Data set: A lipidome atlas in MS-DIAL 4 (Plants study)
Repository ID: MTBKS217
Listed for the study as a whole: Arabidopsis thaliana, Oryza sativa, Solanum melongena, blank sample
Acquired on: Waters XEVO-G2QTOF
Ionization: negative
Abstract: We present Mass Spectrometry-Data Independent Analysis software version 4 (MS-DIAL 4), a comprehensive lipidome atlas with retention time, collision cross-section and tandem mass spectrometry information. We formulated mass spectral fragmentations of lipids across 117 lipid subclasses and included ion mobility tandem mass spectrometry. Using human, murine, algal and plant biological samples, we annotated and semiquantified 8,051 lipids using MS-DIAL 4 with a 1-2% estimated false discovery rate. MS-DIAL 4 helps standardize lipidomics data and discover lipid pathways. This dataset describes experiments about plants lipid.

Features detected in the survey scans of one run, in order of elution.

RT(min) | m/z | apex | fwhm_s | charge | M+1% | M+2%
8.81 | 112.9878 | 3.1e2 | 2 | - | - | -
8.82 | 756.4469 | 3.1e2 | 3 | - | - | -
8.82 | 245.9474 | 2.9e2 | 5 | - | - | -
8.84 | 197.8069 | 3.9e2 | 5 | - | - | -
8.84 | 134.0368 | 2.5e2 | 6 | - | - | -
8.84 | 124.0529 | 4.3e2 | 5 | - | - | -
8.84 | 150.0686 | 2.4e2 | 2 | - | - | -
8.84 | 187.9420 | 4.0e2 | 2 | - | - | -
8.85 | 693.4519 | 5.4e2 | 1 | - | - | -
8.85 | 144.8806 | 5.1e2 | 6 | - | - | -
8.85 | 243.9518 | 2.8e2 | 2 | - | - | -
8.85 | 195.8101 | 2.4e2 | 3 | - | - | -
8.87 | 106.0439 | 4.2e2 | 2 | - | - | -
8.87 | 142.8835 | 3.6e2 | 3 | - | - | -
8.87 | 221.8381 | 2.7e2 | 4 | - | - | -
8.87 | 255.8235 | 5.0e2 | 3 | - | - | -
8.87 | 146.9662 | 3.2e2 | 6 | - | - | -
8.88 | 697.4696 | 6.0e2 | 2 | - | - | -
8.88 | 694.4626 | 3.1e2 | 2 | - | - | -
8.89 | 136.0518 | 5.1e2 | 3 | - | - | -
8.89 | 124.0498 | 3.9e2 | 4 | - | - | -
8.90 | 322.7158 | 5.0e2 | 2 | - | - | -
8.90 | 197.8096 | 3.0e2 | 3 | - | - | -
8.90 | 106.0412 | 5.3e2 | 3 | - | - | -
8.90 | 758.4602 | 2.8e2 | 3 | - | - | -
8.90 | 127.0513 | 3.5e2 | 2 | - | - | -
8.90 | 112.9980 | 3.4e2 | 1 | - | - | -
8.91 | 110.0365 | 3.8e2 | 1 | - | - | -
8.91 | 231.9338 | 3.5e2 | 1 | - | - | -
8.91 | 120.0549 | 2.8e2 | 6 | - | - | -
8.91 | 187.9419 | 4.7e2 | 5 | - | - | -
8.91 | 150.0676 | 3.2e2 | 3 | - | - | -
8.91 | 142.8804 | 2.8e2 | 2 | - | - | -
8.91 | 119.9475 | 2.5e2 | 2 | - | - | -
8.92 | 148.0514 | 4.0e2 | 6 | - | - | -
8.92 | 137.0337 | 3.9e2 | 4 | - | - | -
8.92 | 808.7787 | 3.6e2 | 4 | - | - | -
8.92 | 160.8873 | 3.3e2 | 2 | - | - | -
8.92 | 691.4368 | 2.7e2 | 4 | - | - | -
8.92 | 694.4588 | 3.6e2 | 2 | - | - | -
8.92 | 245.9465 | 3.3e2 | 1 | - | - | -
8.92 | 257.8253 | 3.0e2 | 3 | - | - | -
8.92 | 359.8777 | 2.7e2 | 1 | - | - | -
8.93 | 219.8446 | 5.6e2 | 3 | - | - | -
8.93 | 200.8612 | 3.1e2 | 1 | - | - | -
8.93 | 231.9300 | 4.0e2 | 8 | - | - | -
8.93 | 156.9791 | 2.5e2 | 6 | - | - | -
8.94 | 937.5433 | 4.8e2 | 3 | - | - | -
8.95 | 697.4781 | 5.6e2 | 5 | - | - | -
8.96 | 278.9137 | 2.9e2 | 3 | - | - | -
8.97 | 693.4436 | 6.3e2 | 9 | - | - | -
8.97 | 670.4500 | 3.2e2 | 3 | - | - | -
8.98 | 162.8946 | 3.6e2 | 2 | - | - | -
8.98 | 673.4710 | 3.5e2 | 8 | - | - | -
8.98 | 245.9447 | 3.0e2 | 3 | - | - | -
8.98 | 195.8121 | 3.2e2 | 3 | - | - | -
8.98 | 160.8935 | 2.4e2 | 2 | - | - | -
8.99 | 106.0437 | 3.1e2 | 5 | - | - | -
8.99 | 140.0423 | 2.8e2 | 2 | - | - | -
8.99 | 158.8913 | 2.4e2 | 3 | - | - | -
9.00 | 694.4529 | 3.5e2 | 4 | - | - | -
9.00 | 134.0346 | 3.7e2 | 1 | - | - | -
9.01 | 134.0377 | 3.1e2 | 3 | - | - | -
9.01 | 231.9315 | 2.8e2 | 2 | - | - | -
9.01 | 937.5317 | 2.5e2 | 4 | - | - | -
9.02 | 734.4569 | 2.7e2 | 2 | 1 | 28 | -
9.02 | 125.0342 | 4.6e2 | 2 | - | - | -
9.02 | 142.8806 | 3.2e2 | 2 | - | - | -
9.02 | 257.8197 | 4.4e2 | 3 | - | - | -
9.02 | 197.8094 | 3.4e2 | 3 | - | - | -
9.02 | 144.9213 | 3.1e2 | 2 | - | - | -
9.03 | 106.0393 | 3.2e2 | 2 | - | - | -
9.03 | 672.4691 | 4.7e2 | 6 | - | - | -
9.04 | 142.8859 | 5.3e2 | 1 | - | - | -
9.04 | 322.7156 | 2.6e2 | 3 | - | - | -
9.05 | 144.8799 | 6.0e2 | 4 | - | - | -
9.05 | 255.8221 | 3.8e2 | 5 | - | - | -
9.05 | 256.8675 | 2.8e2 | 2 | - | - | -
9.06 | 201.9578 | 2.5e2 | 1 | - | - | -
9.06 | 231.9332 | 4.0e2 | 3 | - | - | -
9.07 | 793.4334 | 2.5e2 | 2 | - | - | -
9.07 | 137.0308 | 2.5e2 | 2 | - | - | -
9.07 | 134.0350 | 2.8e2 | 4 | - | - | -
9.08 | 696.4709 | 6.4e2 | 2 | - | - | -
9.08 | 691.4282 | 2.8e2 | 1 | - | - | -
9.08 | 377.2757 | 2.4e2 | 2 | - | - | -
9.10 | 221.8426 | 2.8e2 | 4 | - | - | -
9.11 | 693.4570 | 6.6e2 | 4 | - | - | -
9.11 | 159.9773 | 5.7e2 | 13 | - | - | -
9.11 | 106.0411 | 5.0e2 | 4 | - | - | -
9.11 | 201.9581 | 3.0e2 | 1 | - | - | -
9.11 | 134.0387 | 2.7e2 | 3 | - | - | -
9.11 | 758.4530 | 2.6e2 | 3 | - | - | -
9.11 | 669.4492 | 6.9e2 | 2 | - | - | -
9.13 | 101.9343 | 6.4e2 | 2 | - | - | -
9.13 | 148.0531 | 3.5e2 | 3 | - | - | -
9.13 | 204.9378 | 2.6e2 | 4 | - | - | -
9.13 | 156.9801 | 2.6e2 | 3 | - | - | -
9.13 | 257.8195 | 2.5e2 | 2 | - | - | -
9.13 | 146.9661 | 3.5e2 | 5 | - | - | -
